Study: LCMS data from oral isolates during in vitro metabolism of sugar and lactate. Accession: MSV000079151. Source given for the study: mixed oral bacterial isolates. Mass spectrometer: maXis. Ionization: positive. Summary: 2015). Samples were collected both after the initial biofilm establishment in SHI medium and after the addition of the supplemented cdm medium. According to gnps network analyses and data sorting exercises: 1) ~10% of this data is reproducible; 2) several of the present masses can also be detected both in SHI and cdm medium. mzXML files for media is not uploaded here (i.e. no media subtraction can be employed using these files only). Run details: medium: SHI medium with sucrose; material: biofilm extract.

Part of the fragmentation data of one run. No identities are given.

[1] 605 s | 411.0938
125.006|14.09;130.083|11.11;147.111|12.90;148.060|14.28;149.022|12.50;161.956|11.90;184.071|27.39;184.956|11.11;266.280|12.70;337.320|12.10;363.288|12.30;374.128|13.89;391.343|12.90;411.093|100.00

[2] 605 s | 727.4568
93.067|9.89;184.074|49.07;184.113|14.47;185.075|9.89;247.036|10.44;281.021|11.35;320.962|9.89;338.803|16.11;416.801|11.17;463.284|10.44;543.498|17.21;587.532|13.55;724.501|9.89;727.460|100.00

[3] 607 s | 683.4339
226.038|6.57;229.097|7.41;243.115|8.25;285.998|8.39;291.236|6.85;302.061|10.49;375.217|7.55;382.110|7.28;386.685|6.71;624.073|7.28;670.400|9.09;672.620|7.55;679.479|6.85;683.432|100.00

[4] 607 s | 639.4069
215.089|10.17;290.913|9.98;301.146|11.13;315.996|10.17;326.725|11.90;338.087|10.75;437.198|10.75;541.624|10.17;553.306|14.59;562.647|13.05;582.332|10.36;591.675|9.79;619.424|11.13;639.406|100.00

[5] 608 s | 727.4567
98.981|6.23;111.116|10.21;121.060|6.55;124.996|6.34;146.981|6.45;171.064|6.66;184.073|29.10;280.085|5.80;469.707|6.12;588.538|8.38;626.170|6.45;706.505|7.84;725.547|7.31;727.460|100.00

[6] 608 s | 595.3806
111.078|12.30;167.060|10.08;184.081|8.72;281.087|11.62;296.281|8.37;310.318|9.74;360.935|8.72;416.193|9.74;450.351|8.20;508.137|9.40;536.883|10.25;554.692|8.72;557.322|8.89;595.376|100.00

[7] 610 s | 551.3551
155.064|9.78;171.062|9.28;176.903|8.94;214.113|9.28;223.059|9.95;283.074|13.16;315.198|10.46;319.213|9.61;324.842|9.95;345.085|11.30;387.248|11.13;458.794|10.96;465.245|14.00;551.353|100.00

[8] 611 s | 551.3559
156.098|11.68;166.083|7.98;199.093|10.97;218.229|9.26;264.299|7.98;271.152|12.54;289.119|8.69;301.015|7.69;404.232|8.40;473.086|7.41;481.023|7.69;511.782|7.41;549.364|7.41;551.352|100.00

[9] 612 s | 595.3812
142.059|5.06;168.040|4.90;169.093|5.06;197.062|5.21;199.104|5.21;216.102|4.66;259.115|9.00;262.080|6.71;331.172|5.13;444.205|5.13;469.272|5.92;567.244|4.66;579.520|6.08;595.382|100.00

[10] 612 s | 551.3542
155.069|9.57;171.058|15.15;215.092|10.53;257.952|10.85;271.145|7.98;305.828|8.14;330.784|8.14;333.766|10.53;371.097|8.29;377.925|9.73;389.458|9.41;406.882|8.29;531.403|8.93;551.355|100.00

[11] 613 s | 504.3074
128.043|49.29;134.085|45.07;169.083|43.65;216.108|38.04;232.088|44.36;247.205|51.42;323.221|40.14;341.309|38.04;359.203|100.00;399.200|38.72;427.806|40.14;435.229|35.91;485.342|64.06;486.350|42.97

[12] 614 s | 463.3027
121.970|10.75;127.038|10.94;171.053|12.85;215.973|13.05;224.067|11.71;249.024|11.71;334.362|10.94;337.199|12.48;372.216|12.48;408.483|11.71;420.209|11.32;420.307|11.52;425.724|13.82;463.301|100.00

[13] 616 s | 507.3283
125.956|4.67;127.036|10.25;128.988|3.68;156.076|4.40;243.120|4.21;314.133|7.23;381.187|4.34;420.992|4.80;421.213|6.38;438.996|3.75;475.012|3.88;487.348|4.21;505.327|3.88;507.326|100.00

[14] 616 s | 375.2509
97.111|14.50;119.878|12.63;193.102|10.22;228.129|9.48;301.785|10.03;311.268|12.63;313.228|7.25;327.189|6.69;329.852|7.81;337.145|6.88;341.208|9.11;359.065|8.36;373.214|7.25;375.250|100.00

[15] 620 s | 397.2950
56.955|16.58;115.964|18.54;119.052|19.67;121.065|23.32;158.106|15.73;165.092|17.42;180.172|17.14;227.007|15.45;241.994|19.67;271.159|100.00;271.204|17.98;321.810|16.86;351.205|20.51;379.232|19.10

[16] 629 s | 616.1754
133.090|8.70;137.043|8.12;154.095|8.26;211.134|8.70;245.044|8.84;317.110|8.12;512.651|8.70;555.161|8.84;557.160|44.78;557.443|10.00;558.165|18.70;561.389|8.55;614.172|10.29;616.177|100.00

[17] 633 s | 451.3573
159.042|14.07;159.102|12.27;171.079|14.98;185.096|16.25;187.074|100.00;188.075|17.15;193.100|13.72;199.074|19.86;201.100|15.34;210.101|22.39;213.092|26.54;223.112|14.81;433.345|19.68;451.359|92.58

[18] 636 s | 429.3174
148.121|8.92;152.061|9.11;236.998|10.08;272.138|11.43;339.902|8.92;341.270|9.88;362.300|12.79;369.135|9.50;383.257|9.69;383.771|10.47;389.054|11.43;410.337|8.92;426.824|14.54;429.318|100.00

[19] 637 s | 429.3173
95.088|10.22;140.978|11.34;143.081|9.85;195.002|9.67;247.217|12.27;253.875|11.71;273.119|13.01;324.326|10.78;369.184|11.90;386.052|10.41;403.788|10.97;413.282|10.78;427.383|12.45;429.318|100.00

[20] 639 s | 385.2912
97.099|14.12;103.048|10.71;115.073|14.36;141.966|19.13;193.089|13.67;198.227|13.89;230.969|9.80;243.292|10.71;281.905|13.67;322.053|10.71;336.798|12.07;347.245|10.71;383.214|11.61;385.291|100.00

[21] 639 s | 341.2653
97.972|9.23;145.098|7.32;168.079|8.55;184.074|11.26;192.951|7.46;211.024|8.55;224.847|8.14;258.035|6.92;281.867|8.55;284.873|8.69;298.311|6.92;305.682|7.06;326.122|7.32;341.266|100.00

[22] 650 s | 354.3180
83.959|10.63;184.074|100.00;185.078|10.63;194.190|11.32;230.141|20.32;232.143|10.63;264.268|81.30;264.299|17.09;265.264|27.25;289.106|14.78;310.792|12.93;313.285|12.47;319.256|11.08;331.301|11.78

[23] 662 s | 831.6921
125.002|30.88;149.042|13.31;184.074|100.00;239.099|19.01;252.265|22.80;282.274|21.37;355.067|19.01;434.012|14.26;458.926|15.20;483.109|14.26;584.508|13.78;659.201|14.01;670.643|23.51;671.630|23.28

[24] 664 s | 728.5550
88.010|7.16;107.086|6.49;124.998|6.91;184.027|5.25;184.073|100.00;185.077|5.75;250.158|6.16;277.229|5.25;542.486|6.74;554.703|5.08;589.533|5.08;668.513|4.91;696.151|5.00;725.545|7.66

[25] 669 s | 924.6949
164.011|8.48;207.049|7.40;247.924|7.54;331.739|8.21;388.732|7.40;433.942|8.88;473.099|11.04;473.339|100.00;474.338|44.68;475.094|9.01;475.345|11.98;477.012|8.88;922.009|35.94;923.029|11.04

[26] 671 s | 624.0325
269.937|3.73;289.945|4.17;329.951|4.64;331.951|3.49;373.965|3.57;393.971|8.40;395.967|4.03;413.976|5.96;415.969|3.49;455.987|3.71;477.991|6.41;540.004|16.35;558.016|4.95;622.029|100.00

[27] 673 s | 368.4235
104.047|10.93;109.105|8.74;110.096|8.74;123.092|11.43;184.073|82.37;185.075|10.08;205.200|10.08;210.880|9.92;264.269|35.79;265.269|18.48;303.233|8.74;324.325|15.97;348.829|8.91;368.425|100.00

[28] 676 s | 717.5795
80.873|14.60;125.005|14.16;184.073|100.00;185.075|12.85;263.248|13.51;294.239|12.42;454.292|13.07;489.030|14.16;575.529|25.93;576.497|24.84;576.541|23.96;577.524|56.64;706.949|14.82;717.581|28.32

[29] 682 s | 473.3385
120.080|12.48;177.109|10.02;185.040|13.29;209.897|9.41;246.078|11.45;266.199|10.43;267.196|9.81;342.178|11.25;428.691|10.02;450.811|13.90;452.818|10.22;460.827|9.61;470.327|12.88;473.337|100.00

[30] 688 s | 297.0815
212.079|7.46;225.032|10.53;233.899|7.02;238.764|9.36;240.090|7.75;253.894|7.46;256.263|100.00;257.270|35.67;258.274|9.65;265.027|8.77;266.996|9.06;281.051|7.02;284.051|7.75;295.167|9.50

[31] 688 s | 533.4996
107.960|6.21;184.073|7.41;235.901|5.45;241.095|6.65;264.263|6.54;273.724|5.45;277.208|14.05;278.136|5.99;278.243|100.00;279.249|28.32;281.057|5.45;285.823|5.66;323.035|5.55;486.348|7.08

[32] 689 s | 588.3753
111.118|14.43;123.057|10.72;124.040|10.92;135.081|14.04;169.062|20.28;197.059|100.00;197.101|12.28;198.061|51.07;199.065|14.82;200.073|11.11;210.115|16.56;493.594|13.45;558.501|12.08;588.369|61.23

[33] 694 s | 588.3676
123.055|5.05;124.043|7.02;141.071|5.83;169.063|7.34;173.058|4.00;193.843|4.53;196.955|5.05;197.059|100.00;198.066|9.11;213.087|5.11;447.322|5.44;469.220|4.46;585.575|4.13;588.368|36.06

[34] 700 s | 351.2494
116.930|12.71;117.076|11.88;128.965|11.07;130.993|12.92;184.071|100.00;238.043|12.50;264.271|94.24;265.270|15.16;292.298|15.16;327.153|15.58;331.302|12.29;343.286|11.88;347.786|11.68;351.249|27.47

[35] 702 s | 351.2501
55.897|10.39;99.117|10.90;125.001|31.86;125.087|11.07;184.074|100.00;185.073|14.31;186.228|12.78;198.190|10.22;264.270|50.24;264.991|11.93;265.283|11.07;331.307|13.79;349.280|23.34;351.250|30.49

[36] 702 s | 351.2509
111.066|15.70;124.999|14.58;132.884|15.25;148.086|15.92;184.072|100.00;185.075|21.30;230.138|20.40;264.268|43.26;265.266|20.85;267.863|14.58;305.262|16.59;313.303|19.51;349.272|32.06;351.248|50.88

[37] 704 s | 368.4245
98.985|24.04;125.012|12.32;130.123|11.72;161.127|11.32;184.073|100.00;204.207|14.95;219.211|13.94;224.177|14.55;264.215|15.76;264.266|60.21;302.860|11.32;318.936|16.56;324.336|11.32;368.425|73.14

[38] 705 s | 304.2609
109.074|6.93;121.027|7.93;190.855|8.08;191.878|5.77;221.151|5.92;223.169|9.23;237.017|6.35;262.960|6.49;263.163|9.81;263.908|5.63;265.814|6.49;302.206|7.21;302.310|11.54;304.260|100.00

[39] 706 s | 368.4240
75.938|8.81;124.999|9.06;184.074|57.42;184.119|7.20;208.204|7.94;247.245|8.94;264.269|35.11;282.282|7.94;284.299|7.45;299.059|7.94;324.328|10.42;339.170|8.69;357.296|8.44;368.424|100.00

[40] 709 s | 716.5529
137.080|7.84;162.138|8.21;184.073|100.00;185.072|10.91;186.079|7.72;208.950|7.97;264.268|8.45;353.270|7.84;575.529|17.77;576.523|7.35;577.514|27.20;578.518|9.68;698.526|7.48;716.553|12.50

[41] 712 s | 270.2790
50.037|8.61;102.092|8.61;116.105|9.30;148.087|10.67;158.151|10.16;171.113|8.95;190.040|7.75;213.123|8.78;213.187|6.71;230.136|10.16;251.108|9.47;254.247|9.12;267.758|11.71;270.279|100.00

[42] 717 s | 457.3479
109.979|17.35;140.071|17.35;167.912|18.70;263.172|19.24;279.164|18.70;413.274|17.35;417.232|16.26;418.992|27.37;422.180|20.32;424.286|18.43;437.303|22.50;446.769|17.88;447.811|18.97;457.348|100.00

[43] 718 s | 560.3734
141.072|15.19;149.056|15.76;163.989|19.20;169.064|50.44;197.061|100.00;197.098|17.48;198.068|14.33;213.088|15.19;215.185|16.61;293.152|14.04;334.155|17.19;421.012|14.90;496.221|14.61;560.373|77.10

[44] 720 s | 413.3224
161.961|9.82;170.913|8.84;184.075|10.31;215.127|10.97;249.128|9.33;294.952|9.66;301.138|9.17;321.287|9.00;354.989|8.67;367.018|8.84;394.006|11.79;394.339|9.00;411.192|9.00;413.321|100.00

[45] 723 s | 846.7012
137.050|14.47;184.070|33.52;264.263|26.20;265.256|17.03;282.277|34.42;300.290|39.92;355.072|14.10;384.380|17.03;648.621|13.55;666.644|39.55;667.629|15.01;684.650|100.00;685.657|35.16;686.649|13.00

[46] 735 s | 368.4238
125.000|9.41;133.097|7.28;184.072|39.75;254.255|6.16;257.075|5.94;264.066|6.27;264.268|31.91;265.266|15.45;268.976|6.16;269.982|5.82;270.982|6.16;286.291|5.94;326.101|7.17;368.423|100.00

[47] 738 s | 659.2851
184.069|13.33;256.021|15.88;314.683|12.35;339.288|15.10;349.185|12.16;391.162|14.90;409.331|11.96;486.817|14.71;490.187|12.74;495.323|12.16;601.381|14.32;616.179|16.66;616.257|12.74;659.290|100.00

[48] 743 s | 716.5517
93.072|5.68;125.000|10.58;184.073|100.00;185.078|14.07;265.250|7.46;266.998|6.30;306.283|6.84;308.287|8.24;575.537|39.18;576.527|12.67;577.516|40.75;577.580|5.83;578.516|9.17;716.552|15.55

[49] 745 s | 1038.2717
221.086|44.34;239.095|43.02;295.100|33.03;299.060|92.48;341.015|39.26;355.070|100.00;356.068|58.98;357.068|36.35;359.025|32.59;429.089|80.71;430.089|44.56;503.106|41.24;504.111|62.06;505.105|34.81

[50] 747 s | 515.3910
144.079|11.57;159.045|11.77;163.038|13.66;188.108|13.85;189.085|13.85;199.129|11.77;225.092|11.57;232.116|13.48;344.842|11.96;473.343|12.15;474.343|19.54;512.501|11.96;513.506|11.77;515.391|100.00

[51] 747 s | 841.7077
151.153|12.44;184.074|100.00;262.009|15.92;264.265|12.10;341.120|11.77;570.535|10.28;587.043|9.95;647.621|9.29;684.659|14.43;823.467|10.78;837.678|11.11;838.678|11.11;840.184|9.62;841.711|24.38

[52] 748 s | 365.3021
102.080|7.04;104.110|6.48;125.000|12.07;175.109|6.93;184.073|42.68;217.047|6.26;235.926|6.59;262.252|8.49;264.268|21.01;292.302|6.59;336.692|7.04;340.757|8.94;363.288|14.98;365.303|100.00

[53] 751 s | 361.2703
179.144|16.32;184.072|22.99;204.861|17.24;212.030|13.33;213.004|13.33;250.255|17.47;274.122|12.41;278.284|17.02;308.245|13.79;319.220|17.24;343.304|12.88;359.198|12.65;359.309|14.26;361.272|100.00

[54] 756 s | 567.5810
220.192|12.98;221.042|12.98;238.255|13.35;282.278|31.30;283.290|18.13;284.294|100.00;284.335|19.65;285.296|61.47;310.308|48.46;311.314|20.04;311.359|14.50;329.341|12.98;486.146|15.27;565.561|95.80

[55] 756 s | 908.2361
223.064|61.82;285.008|37.52;288.000|21.41;299.062|66.46;355.071|98.88;356.070|36.21;359.029|54.10;371.102|100.00;372.106|30.25;373.094|48.12;445.118|52.98;446.118|29.59;519.140|25.17;593.157|30.03

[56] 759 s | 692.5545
125.002|22.90;184.074|100.00;185.081|25.42;230.257|14.71;254.985|15.33;280.257|21.85;285.245|13.44;340.300|14.92;549.522|39.50;550.523|50.20;551.513|27.93;552.502|29.42;690.543|23.74;692.559|37.18

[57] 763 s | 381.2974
95.084|4.70;131.089|4.96;171.116|4.61;174.993|4.96;177.006|5.55;177.126|5.04;184.071|6.32;203.025|4.53;210.046|4.53;239.979|4.61;292.941|4.79;339.183|14.44;357.217|4.53;381.296|100.00

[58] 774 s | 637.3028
169.073|13.53;189.159|14.38;191.143|16.49;197.060|17.76;252.265|14.79;260.995|13.32;283.285|15.86;337.024|41.24;393.082|67.68;393.142|14.16;526.185|17.54;623.100|15.22;634.400|13.11;637.304|100.00

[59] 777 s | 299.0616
50.904|51.49;125.136|51.49;130.123|64.32;181.166|55.41;190.010|58.40;192.178|59.38;234.898|62.36;237.060|60.40;247.245|78.22;252.007|63.34;267.989|55.41;270.985|58.40;297.148|55.41;299.062|100.00

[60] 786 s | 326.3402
98.980|4.85;102.092|5.00;115.962|4.93;118.965|4.62;165.113|5.70;174.991|6.16;181.008|5.08;230.854|5.23;245.878|5.93;252.999|4.77;256.263|23.86;257.266|8.85;261.894|5.62;326.342|100.00
